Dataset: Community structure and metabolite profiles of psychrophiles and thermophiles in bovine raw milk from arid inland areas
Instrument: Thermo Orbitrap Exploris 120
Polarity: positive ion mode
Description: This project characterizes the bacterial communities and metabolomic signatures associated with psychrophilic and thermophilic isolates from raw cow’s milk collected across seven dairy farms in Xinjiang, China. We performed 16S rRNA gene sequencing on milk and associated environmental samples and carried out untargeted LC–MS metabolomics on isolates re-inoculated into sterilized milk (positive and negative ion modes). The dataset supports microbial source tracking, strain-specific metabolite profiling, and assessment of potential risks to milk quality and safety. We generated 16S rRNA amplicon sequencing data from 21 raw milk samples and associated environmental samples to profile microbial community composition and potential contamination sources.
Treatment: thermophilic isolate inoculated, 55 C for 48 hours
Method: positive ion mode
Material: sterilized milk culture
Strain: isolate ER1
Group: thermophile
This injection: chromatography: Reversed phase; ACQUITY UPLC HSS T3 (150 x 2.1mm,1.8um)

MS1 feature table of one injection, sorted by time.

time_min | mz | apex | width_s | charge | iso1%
4.15 | 394.5178 | 3.8e4 | 17 | - | -
4.15 | 325.0220 | 3.8e4 | 11 | - | -
4.15 | 238.1204 | 7.2e4 | 3 | - | -
4.15 | 347.4271 | 5.2e4 | 4 | - | -
4.15 | 270.6853 | 4.8e4 | 7 | - | -
4.15 | 526.3328 | 3.6e4 | 2 | - | -
4.16 | 268.1856 | 8.0e4 | 14 | - | -
4.16 | 423.2752 | 7.0e4 | 3 | 2 | 46
4.16 | 645.9372 | 3.9e4 | 21 | - | -
4.16 | 281.7856 | 8.1e4 | 13 | - | -
4.17 | 451.2489 | 7.9e4 | 4 | 2 | 56
4.17 | 460.3113 | 5.0e4 | 9 | - | -
4.17 | 484.3154 | 4.3e4 | 7 | - | -
4.17 | 672.4085 | 4.7e4 | 3 | 2 | 73
4.17 | 578.3742 | 4.5e4 | 3 | - | -
4.17 | 347.6279 | 3.7e4 | 6 | - | -
4.18 | 182.1903 | 3.7e5 | 5 | - | -
4.18 | 346.8873 | 3.3e5 | 2 | 3 | 56
4.18 | 445.6360 | 1.6e5 | 21 | - | -
4.18 | 519.8272 | 1.1e5 | 3 | 2 | 64
4.18 | 315.6148 | 8.6e4 | 8 | - | -
4.18 | 445.2881 | 7.2e4 | 2 | 2 | 60
4.18 | 689.9630 | 3.5e4 | 18 | - | -
4.18 | 321.2222 | 5.5e5 | 4 | 2 | 38
4.18 | 668.4518 | 1.4e5 | 19 | 1 | 19
4.18 | 405.2735 | 5.3e4 | 17 | - | -
4.19 | 267.9853 | 1.7e5 | 25 | - | -
4.19 | 641.4368 | 1.4e5 | 5 | - | -
4.19 | 540.6976 | 4.4e4 | 15 | - | -
4.19 | 694.4212 | 4.3e4 | 2 | 2 | 70
4.19 | 334.7297 | 1.9e5 | 24 | - | -
4.19 | 483.6468 | 7.6e4 | 15 | - | -
4.19 | 467.8029 | 4.1e4 | 3 | - | -
4.20 | 241.2036 | 1.2e5 | 2 | 2 | 28
4.21 | 290.5908 | 1.2e5 | 18 | - | -
4.21 | 352.2312 | 8.9e4 | 12 | - | -
4.21 | 467.3013 | 7.2e4 | 3 | - | -
4.21 | 276.5897 | 5.1e4 | 11 | - | -
4.21 | 725.9689 | 4.8e4 | 8 | - | -
4.21 | 468.9712 | 4.0e4 | 4 | - | -
4.21 | 218.0965 | 3.6e4 | 3 | - | -
4.21 | 363.2377 | 1.4e5 | 18 | - | -
4.21 | 351.9802 | 1.2e5 | 14 | - | -
4.21 | 324.6208 | 1.1e5 | 18 | - | -
4.21 | 483.9811 | 6.2e4 | 13 | - | -
4.22 | 299.2091 | 2.3e5 | 3 | 2 | 46
4.22 | 724.9657 | 8.9e4 | 16 | 2 | 84
4.22 | 362.9868 | 1.6e5 | 19 | 2 | 40
4.22 | 489.3145 | 9.0e4 | 3 | 2 | 40
4.22 | 446.3052 | 6.4e4 | 18 | - | -
4.23 | 102.0338 | 2.7e5 | 13 | - | -
4.23 | 474.2697 | 8.4e4 | 3 | 1 | 32
4.23 | 668.9533 | 6.5e4 | 17 | - | -
4.23 | 352.4820 | 4.1e4 | 9 | - | -
4.23 | 809.5388 | 3.9e4 | 18 | - | -
4.23 | 163.1457 | 3.8e4 | 3 | - | -
4.23 | 124.0869 | 5.0e5 | 10 | - | -
4.23 | 200.5209 | 3.9e5 | 3 | 3 | 38
4.23 | 343.2354 | 4.0e4 | 3 | - | -
4.23 | 292.2635 | 4.0e4 | 2 | - | -
4.23 | 599.5484 | 3.6e4 | 2 | - | -
4.24 | 273.1673 | 2.8e5 | 5 | 1 | 13
4.24 | 469.3271 | 1.7e5 | 2 | 1 | 30
4.24 | 290.7916 | 1.2e5 | 10 | - | -
4.24 | 511.3274 | 9.2e4 | 3 | 2 | 45
4.24 | 173.0783 | 7.6e4 | 33 | - | -
4.24 | 125.0960 | 5.3e4 | 3 | - | -
4.24 | 355.1876 | 4.1e4 | 4 | - | -
4.24 | 214.1965 | 3.4e4 | 3 | - | -
4.24 | 244.2152 | 1.5e5 | 3 | 2 | 31
4.24 | 540.0288 | 7.7e4 | 11 | 3 | 84
4.24 | 393.2433 | 5.1e4 | 3 | 2 | 35
4.24 | 391.7456 | 5.1e4 | 11 | - | -
4.25 | 124.0869 | 4.7e5 | 1 | - | -
4.25 | 102.0338 | 2.4e5 | 19 | - | -
4.25 | 251.1854 | 1.6e5 | 5 | - | -
4.25 | 324.4202 | 1.3e5 | 16 | - | -
4.25 | 227.0890 | 8.5e4 | 2 | - | -
4.25 | 324.8215 | 6.6e4 | 6 | - | -
4.25 | 290.9922 | 6.6e4 | 11 | - | -
4.25 | 448.3422 | 5.4e4 | 2 | - | -
4.25 | 213.1138 | 5.4e4 | 3 | - | -
4.25 | 208.1557 | 4.3e4 | 5 | - | -
4.25 | 306.2064 | 4.1e4 | 2 | - | -
4.25 | 271.1518 | 3.8e4 | 6 | - | -
4.26 | 533.3406 | 9.4e4 | 2 | 2 | 48
4.26 | 371.2302 | 4.1e4 | 3 | - | -
4.26 | 316.0161 | 4.1e4 | 8 | - | -
4.26 | 313.3972 | 3.9e4 | 15 | - | -
4.27 | 124.0869 | 4.8e5 | 4 | - | -
4.27 | 555.3532 | 6.2e4 | 3 | 2 | 71
4.27 | 485.3588 | 6.1e4 | 3 | - | -
4.27 | 280.1909 | 4.7e4 | 3 | - | -
4.28 | 405.5243 | 5.2e4 | 15 | - | -
4.29 | 226.2167 | 8.1e4 | 2 | - | -
4.29 | 313.1773 | 7.5e4 | 3 | - | -
4.29 | 577.3671 | 6.5e4 | 2 | 2 | 53
4.29 | 391.4947 | 4.8e4 | 11 | - | -
4.29 | 501.2572 | 4.5e4 | 2 | 2 | 49
4.29 | 262.1802 | 1.2e5 | 3 | - | -
4.29 | 229.1410 | 4.0e4 | 7 | - | -
4.29 | 425.3013 | 4.0e4 | 2 | - | -
4.31 | 474.2699 | 1.3e5 | 2 | 1 | 19
4.31 | 599.3801 | 5.6e4 | 3 | 2 | 60
4.31 | 368.2445 | 4.6e4 | 2 | - | -
4.31 | 174.1852 | 3.6e5 | 2 | 1 | 10
4.31 | 313.2250 | 3.6e4 | 2 | - | -
4.32 | 621.3931 | 4.4e4 | 2 | 2 | 62
4.32 | 109.1012 | 3.3e5 | 3 | 1 | 10
4.33 | 358.2589 | 2.4e5 | 2 | 1 | 24
4.33 | 235.1442 | 1.0e5 | 2 | - | -
4.33 | 127.1117 | 3.7e4 | 3 | - | -
4.34 | 448.3422 | 9.9e4 | 2 | 1 | 27
4.34 | 430.3314 | 6.0e4 | 2 | - | -
4.34 | 313.5978 | 4.7e4 | 3 | - | -
4.34 | 665.4195 | 3.6e4 | 2 | - | -
4.35 | 455.1888 | 2.0e5 | 2 | 1 | 23
4.35 | 334.0345 | 3.4e4 | 2 | - | -
4.35 | 217.1071 | 5.4e5 | 3 | 1 | 9
4.35 | 234.1337 | 4.2e4 | 3 | - | -
4.36 | 279.2319 | 3.7e4 | 51 | - | -
4.37 | 290.1235 | 4.9e5 | 2 | 1 | 12
4.37 | 312.1055 | 4.4e5 | 3 | 1 | 15
4.37 | 182.0448 | 2.5e5 | 3 | 1 | 9
4.37 | 234.2064 | 4.8e4 | 2 | - | -
4.37 | 168.0291 | 4.7e4 | 3 | - | -
4.37 | 188.0698 | 4.1e4 | 2 | - | -
4.37 | 113.0709 | 3.5e4 | 3 | - | -
4.38 | 378.2381 | 3.6e5 | 2 | 2 | 44
4.38 | 306.2640 | 8.6e4 | 2 | - | -
4.38 | 216.1958 | 7.8e4 | 2 | - | -
4.38 | 755.4685 | 7.3e4 | 2 | 1 | 49
4.38 | 384.2017 | 7.2e4 | 2 | - | -
4.38 | 302.0201 | 4.8e4 | 3 | - | -
4.39 | 302.2115 | 1.3e5 | 2 | 1 | 19
4.40 | 290.2480 | 4.0e4 | 2 | - | -
4.42 | 437.2907 | 4.2e4 | 2 | - | -
4.42 | 358.2590 | 3.5e5 | 3 | 1 | 20
4.42 | 574.2860 | 3.2e5 | 2 | 1 | 30
4.42 | 596.2681 | 3.6e4 | 3 | - | -
4.42 | 901.9343 | 3.4e4 | 3 | - | -
4.44 | 200.2010 | 4.1e4 | 4 | - | -
4.45 | 185.1148 | 1.4e5 | 6 | 1 | 10
4.45 | 163.1329 | 7.0e4 | 7 | - | -
4.45 | 163.0390 | 4.8e4 | 11 | - | -
4.45 | 184.2060 | 4.5e4 | 3 | - | -
4.45 | 219.1381 | 1.5e5 | 5 | 1 | 16
4.46 | 259.1231 | 3.9e4 | 2 | - | -
4.46 | 124.0869 | 4.3e5 | 8 | - | -
4.46 | 146.0601 | 3.4e4 | 3 | - | -
4.47 | 394.0946 | 8.9e4 | 2 | 1 | 21
4.48 | 283.1154 | 8.3e4 | 2 | - | -
4.48 | 410.3056 | 1.0e5 | 2 | 1 | 38
4.48 | 198.1490 | 9.3e4 | 3 | - | -
4.48 | 216.1596 | 3.6e4 | 3 | - | -
4.49 | 344.1318 | 4.9e4 | 2 | - | -
4.50 | 314.2328 | 6.3e4 | 2 | 1 | 20
4.50 | 810.0411 | 4.1e4 | 27 | - | -
4.50 | 440.0418 | 3.9e4 | 2 | - | -
4.51 | 450.2593 | 4.3e4 | 3 | 2 | 54
4.51 | 322.2392 | 4.0e4 | 4 | - | -
4.51 | 177.1274 | 7.9e4 | 3 | - | -
4.52 | 221.1749 | 3.6e4 | 4 | - | -
4.54 | 447.3317 | 1.3e5 | 2 | 2 | 44
4.54 | 243.1568 | 1.2e5 | 4 | 1 | 13
4.54 | 285.1123 | 5.7e4 | 3 | - | -
4.54 | 265.1887 | 5.0e4 | 2 | - | -
4.54 | 243.2067 | 4.7e4 | 2 | - | -
4.54 | 244.2272 | 3.6e4 | 4 | - | -
4.56 | 104.1070 | 2.8e5 | 1 | - | -
4.56 | 309.2274 | 9.0e4 | 4 | 1 | 18
4.56 | 331.2094 | 7.9e4 | 5 | 1 | 18
4.56 | 901.9340 | 3.9e4 | 3 | - | -
4.57 | 414.3368 | 4.7e4 | 4 | 1 | 35
4.57 | 229.1412 | 4.3e4 | 5 | - | -
4.58 | 529.3488 | 5.6e4 | 3 | 1 | 25
4.60 | 207.1242 | 4.7e5 | 5 | 1 | 10
4.60 | 183.0781 | 3.0e5 | 3 | 1 | 7
4.60 | 155.0469 | 5.1e4 | 3 | - | -
4.60 | 220.1309 | 9.0e4 | 2 | - | -
4.60 | 205.0601 | 4.3e4 | 2 | - | -
4.60 | 490.3529 | 4.0e4 | 2 | 1 | 46
4.61 | 198.1490 | 5.5e4 | 3 | - | -
4.62 | 182.1540 | 7.1e4 | 4 | - | -
4.62 | 412.3213 | 2.0e5 | 2 | 1 | 31
4.63 | 244.1908 | 3.8e4 | 3 | - | -
4.64 | 292.2021 | 7.4e4 | 3 | - | -
4.65 | 233.0785 | 7.4e4 | 3 | - | -
4.65 | 314.1843 | 5.0e4 | 2 | - | -
4.66 | 243.1568 | 2.4e5 | 3 | 1 | 10
4.66 | 304.1392 | 4.6e5 | 3 | 1 | 13
4.66 | 326.1212 | 4.0e5 | 3 | 1 | 13
4.66 | 219.1744 | 2.8e5 | 3 | 1 | 17
4.66 | 196.0605 | 2.4e5 | 3 | 1 | 11
4.66 | 490.3530 | 6.4e4 | 2 | 1 | 30
4.66 | 168.0292 | 3.7e4 | 2 | - | -
4.68 | 290.2692 | 4.2e4 | 2 | - | -
4.68 | 157.1224 | 3.5e4 | 3 | - | -
4.68 | 238.1205 | 1.5e5 | 3 | - | -
4.68 | 260.1024 | 5.3e4 | 3 | - | -
4.69 | 394.3109 | 7.3e4 | 2 | 1 | 35
4.69 | 102.0338 | 2.7e5 | 9 | - | -
4.69 | 221.1149 | 4.2e4 | 3 | - | -
4.69 | 256.1910 | 3.6e4 | 3 | - | -
4.70 | 423.1377 | 5.7e4 | 3 | - | -
4.70 | 401.1557 | 3.8e4 | 2 | - | -
4.70 | 383.1453 | 6.2e4 | 3 | - | -
4.71 | 178.1227 | 1.2e5 | 3 | - | -
4.71 | 286.2378 | 1.2e5 | 2 | 2 | 39
4.71 | 249.1098 | 8.0e4 | 2 | - | -
4.71 | 576.3907 | 3.5e4 | 2 | - | -
4.71 | 511.3058 | 2.9e5 | 2 | 1 | 35
4.71 | 135.0805 | 8.7e4 | 3 | - | -
4.71 | 174.0914 | 6.3e4 | 3 | - | -
4.71 | 451.2848 | 5.2e4 | 2 | - | -
4.71 | 107.0492 | 3.8e4 | 2 | - | -
4.71 | 318.2794 | 3.5e4 | 4 | - | -
4.71 | 414.3368 | 3.5e4 | 2 | - | -
4.71 | 227.1279 | 3.5e4 | 4 | - | -
4.72 | 102.0338 | 2.8e5 | 1 | - | -
4.72 | 212.1646 | 2.8e5 | 3 | 1 | 16
4.72 | 230.1752 | 1.2e5 | 3 | 1 | 14
4.72 | 252.1574 | 9.4e4 | 3 | - | -
4.72 | 519.4081 | 6.7e4 | 5 | 2 | 70
4.72 | 346.6079 | 5.3e4 | 4 | 3 | 87
4.72 | 264.1572 | 1.1e5 | 3 | - | -
4.72 | 242.1753 | 6.7e4 | 3 | - | -
4.72 | 302.2691 | 4.3e4 | 3 | - | -
4.73 | 358.1475 | 9.4e4 | 2 | - | -
4.73 | 187.0649 | 6.1e4 | 7 | - | -
4.73 | 264.2246 | 5.8e4 | 2 | - | -
4.74 | 230.2480 | 3.5e4 | 2 | - | -
4.75 | 347.2304 | 2.1e5 | 3 | 1 | 15
4.75 | 325.2487 | 1.2e5 | 3 | 1 | 20
4.75 | 419.2290 | 1.0e5 | 3 | 1 | 32
4.75 | 340.2307 | 7.1e4 | 3 | 1 | 21
4.75 | 295.1726 | 4.8e4 | 2 | - | -
4.75 | 441.2109 | 4.0e4 | 3 | - | -
4.75 | 202.2167 | 5.1e5 | 2 | 1 | 13
4.75 | 472.2907 | 3.9e5 | 2 | 1 | 27
4.76 | 279.2044 | 1.1e5 | 3 | - | -
4.76 | 257.2225 | 1.0e5 | 3 | 1 | 17
4.76 | 494.2728 | 3.8e4 | 2 | - | -
4.77 | 290.2691 | 4.8e5 | 2 | 1 | 19
4.77 | 764.4705 | 4.6e4 | 3 | 1 | 53
4.77 | 438.3216 | 5.2e4 | 3 | - | -
4.78 | 262.2377 | 6.8e4 | 2 | - | -
4.79 | 102.0338 | 2.9e5 | 5 | - | -
4.79 | 251.7333 | 2.8e5 | 3 | 2 | 33
4.79 | 286.2377 | 5.6e4 | 3 | - | -
4.79 | 200.1646 | 1.9e5 | 5 | 1 | 11
4.79 | 262.2166 | 1.1e5 | 2 | - | -
4.79 | 326.3055 | 1.1e5 | 2 | 1 | 24
4.79 | 313.0896 | 5.2e4 | 2 | - | -
4.80 | 222.1465 | 2.6e5 | 4 | 1 | 12
4.80 | 216.1959 | 1.7e5 | 3 | 1 | 10
4.80 | 334.2954 | 9.2e4 | 2 | - | -
4.80 | 238.1778 | 8.2e4 | 2 | - | -
4.80 | 376.2022 | 5.3e4 | 2 | - | -
4.80 | 198.1853 | 3.5e4 | 3 | - | -
4.81 | 264.2323 | 8.2e4 | 2 | - | -
4.81 | 199.1305 | 3.5e4 | 5 | - | -
4.81 | 306.2429 | 2.1e5 | 2 | 1 | 22
4.81 | 219.1744 | 9.7e4 | 3 | 1 | 21
4.82 | 211.0366 | 7.3e4 | 2 | - | -
4.82 | 189.0547 | 6.6e4 | 2 | - | -
4.82 | 291.1440 | 1.7e5 | 2 | 1 | 12
4.82 | 304.2847 | 5.7e4 | 3 | - | -
4.82 | 205.1070 | 5.3e4 | 3 | - | -
4.83 | 244.2272 | 1.5e5 | 3 | 1 | 16
4.83 | 308.1705 | 1.2e5 | 3 | - | -
4.83 | 336.2019 | 7.6e4 | 3 | - | -
4.83 | 583.3771 | 4.8e4 | 5 | - | -
4.83 | 318.2792 | 3.6e4 | 3 | - | -
4.83 | 102.0338 | 2.8e5 | 12 | - | -
4.83 | 561.3634 | 4.6e4 | 3 | - | -
4.84 | 671.4282 | 3.6e4 | 3 | 2 | 70
4.84 | 218.0281 | 3.5e4 | 2 | - | -
4.84 | 605.3896 | 3.9e4 | 4 | 2 | 60
4.84 | 649.4159 | 3.6e4 | 3 | 2 | 62
4.85 | 396.3261 | 6.9e4 | 2 | 1 | 37
4.85 | 271.0967 | 3.5e4 | 3 | - | -
4.85 | 398.3419 | 1.3e5 | 2 | 1 | 30
4.85 | 360.2930 | 8.8e4 | 3 | 1 | 22
4.85 | 213.1097 | 3.7e4 | 9 | - | -
4.86 | 270.2793 | 7.0e4 | 3 | 1 | 17
4.86 | 329.1684 | 1.8e5 | 2 | 1 | 26
4.86 | 546.1975 | 3.9e4 | 2 | - | -
4.87 | 247.1542 | 1.6e5 | 3 | 1 | 14
4.87 | 113.0597 | 1.2e5 | 4 | - | -
4.87 | 125.0961 | 1.0e5 | 3 | - | -
4.87 | 274.2379 | 6.0e4 | 2 | - | -
4.88 | 778.4863 | 5.7e4 | 2 | 1 | 47
4.88 | 221.1149 | 4.4e4 | 5 | - | -
4.89 | 234.1466 | 7.8e4 | 3 | - | -
4.89 | 178.0994 | 7.2e4 | 2 | - | -
4.89 | 228.2323 | 6.1e4 | 2 | - | -
4.90 | 315.1780 | 4.2e4 | 4 | - | -
4.91 | 270.2429 | 5.6e4 | 3 | - | -
4.91 | 651.0077 | 5.1e4 | 8 | - | -
4.91 | 433.2447 | 4.3e4 | 2 | - | -
4.92 | 159.1169 | 5.2e4 | 2 | - | -
4.92 | 302.2691 | 3.4e4 | 2 | - | -
4.92 | 237.1467 | 5.3e4 | 5 | - | -
4.93 | 415.1714 | 4.5e5 | 2 | 1 | 19
4.93 | 437.1533 | 2.7e5 | 3 | 1 | 22
4.93 | 397.1607 | 1.7e5 | 3 | 1 | 21
4.93 | 380.2620 | 6.6e4 | 3 | 1 | 29
4.93 | 377.8190 | 3.7e5 | 3 | 2 | 50
4.94 | 252.2151 | 1.2e5 | 3 | 3 | 53
4.94 | 186.1852 | 9.3e4 | 3 | 2 | 23
4.94 | 302.1963 | 8.1e4 | 3 | 1 | 22
4.94 | 542.5071 | 5.8e4 | 5 | - | -
4.94 | 288.2535 | 4.4e4 | 3 | - | -
4.94 | 400.3576 | 1.5e5 | 2 | 1 | 31
4.94 | 590.3833 | 3.9e4 | 3 | - | -
4.94 | 650.6065 | 3.9e4 | 4 | - | -
4.95 | 198.1853 | 1.6e5 | 3 | 1 | 11
4.95 | 180.1747 | 1.1e5 | 3 | 1 | 16
4.95 | 245.1750 | 4.7e4 | 3 | - | -
4.95 | 208.1698 | 4.6e4 | 3 | - | -
4.95 | 634.4095 | 4.3e4 | 4 | 2 | 54
4.95 | 387.2169 | 4.1e4 | 2 | - | -
4.95 | 181.1587 | 3.9e4 | 2 | - | -
4.95 | 416.3525 | 1.1e5 | 2 | 1 | 29
4.95 | 546.3566 | 4.2e4 | 4 | - | -
4.95 | 656.4229 | 3.7e4 | 3 | 2 | 68
4.96 | 405.2273 | 4.3e4 | 3 | - | -
4.97 | 304.2848 | 7.5e4 | 3 | - | -
4.97 | 345.1157 | 4.3e4 | 3 | - | -
4.97 | 355.8059 | 4.5e4 | 3 | 2 | 70
4.97 | 449.2017 | 3.6e4 | 3 | - | -
4.98 | 359.3273 | 7.1e4 | 2 | - | -
4.98 | 542.3403 | 5.2e4 | 6 | - | -
4.98 | 300.2532 | 4.2e4 | 2 | - | -
4.98 | 533.4239 | 3.7e4 | 4 | - | -
5.00 | 339.1568 | 8.8e4 | 3 | 1 | 18
5.00 | 112.5199 | 4.3e4 | 3 | - | -
5.00 | 353.1457 | 8.4e4 | 3 | 1 | 35
5.00 | 329.2112 | 3.8e4 | 3 | - | -
5.01 | 102.0338 | 2.5e5 | 3 | - | -
5.01 | 109.1012 | 5.7e4 | 3 | - | -
5.01 | 305.1361 | 4.1e4 | 6 | - | -
5.01 | 466.3164 | 4.0e4 | 3 | - | -
5.02 | 338.1940 | 4.0e4 | 3 | - | -
5.02 | 144.1383 | 1.1e5 | 2 | - | -
5.02 | 298.2014 | 3.4e4 | 2 | - | -
5.03 | 398.3417 | 1.2e5 | 3 | 1 | 30
5.03 | 207.1419 | 4.6e4 | 1 | - | -
5.03 | 266.2478 | 4.1e4 | 3 | - | -
5.03 | 112.0185 | 4.6e5 | 1 | - | -
5.04 | 377.3128 | 3.9e4 | 2 | - | -
5.04 | 228.2686 | 6.2e4 | 2 | - | -
5.04 | 112.5198 | 3.5e4 | 3 | - | -
5.05 | 129.0699 | 5.6e4 | 4 | - | -
5.05 | 232.1908 | 5.3e4 | 2 | - | -
5.05 | 230.2115 | 3.9e4 | 2 | - | -
5.05 | 406.3527 | 5.4e4 | 3 | - | -
5.05 | 478.3533 | 4.4e4 | 2 | - | -
5.06 | 362.3267 | 2.7e5 | 2 | 1 | 24
5.06 | 301.1987 | 1.3e5 | 3 | - | -
5.06 | 279.2166 | 6.0e4 | 3 | - | -
5.06 | 307.1404 | 3.5e4 | 2 | - | -
5.07 | 112.0179 | 5.2e5 | 3 | - | -
5.07 | 112.5196 | 4.0e4 | 1 | - | -
5.07 | 748.4752 | 5.7e4 | 3 | 1 | 65
5.08 | 245.7333 | 5.5e4 | 4 | - | -
5.08 | 170.1176 | 5.0e4 | 3 | - | -
5.08 | 376.2022 | 4.7e4 | 2 | - | -
5.08 | 758.2216 | 3.5e4 | 26 | - | -
5.09 | 214.1803 | 4.6e5 | 5 | 1 | 14
5.09 | 216.1595 | 1.3e5 | 2 | - | -
5.09 | 238.1415 | 1.3e5 | 3 | - | -
5.09 | 197.1537 | 4.7e4 | 5 | - | -
5.09 | 171.1016 | 4.1e4 | 2 | - | -
5.09 | 179.1431 | 4.0e4 | 6 | - | -
5.09 | 211.1441 | 4.0e4 | 2 | - | -
5.09 | 112.5196 | 4.9e4 | 2 | - | -
5.09 | 317.2797 | 3.4e4 | 2 | - | -
5.10 | 196.0758 | 1.0e5 | 2 | 1 | 18
5.10 | 399.1628 | 9.2e4 | 2 | 1 | 20
5.10 | 376.8111 | 7.2e4 | 3 | - | -
5.10 | 243.2067 | 4.2e4 | 2 | - | -
5.10 | 251.2007 | 4.1e4 | 4 | - | -
5.10 | 190.1261 | 1.2e5 | 3 | 1 | 11
5.11 | 235.1306 | 1.7e5 | 4 | 1 | 14
5.11 | 195.1380 | 1.2e5 | 4 | - | -
5.12 | 112.5198 | 6.2e4 | 1 | - | -
5.12 | 100.0111 | 5.5e5 | 7 | 1 | 4
5.12 | 426.3217 | 6.1e4 | 3 | 1 | 36
5.12 | 213.1486 | 5.4e4 | 4 | - | -
5.12 | 312.0634 | 5.3e4 | 3 | - | -
5.12 | 376.3210 | 4.1e4 | 2 | - | -
5.12 | 175.4801 | 3.7e4 | 6 | - | -
5.13 | 285.2901 | 3.3e5 | 2 | 1 | 21
5.13 | 296.2562 | 1.9e5 | 2 | 1 | 22
5.13 | 290.2254 | 6.9e4 | 2 | 3 | 44
5.13 | 434.8347 | 3.7e4 | 2 | 2 | 49
5.13 | 378.3215 | 8.9e4 | 3 | - | -
5.13 | 415.2015 | 6.2e4 | 3 | - | -
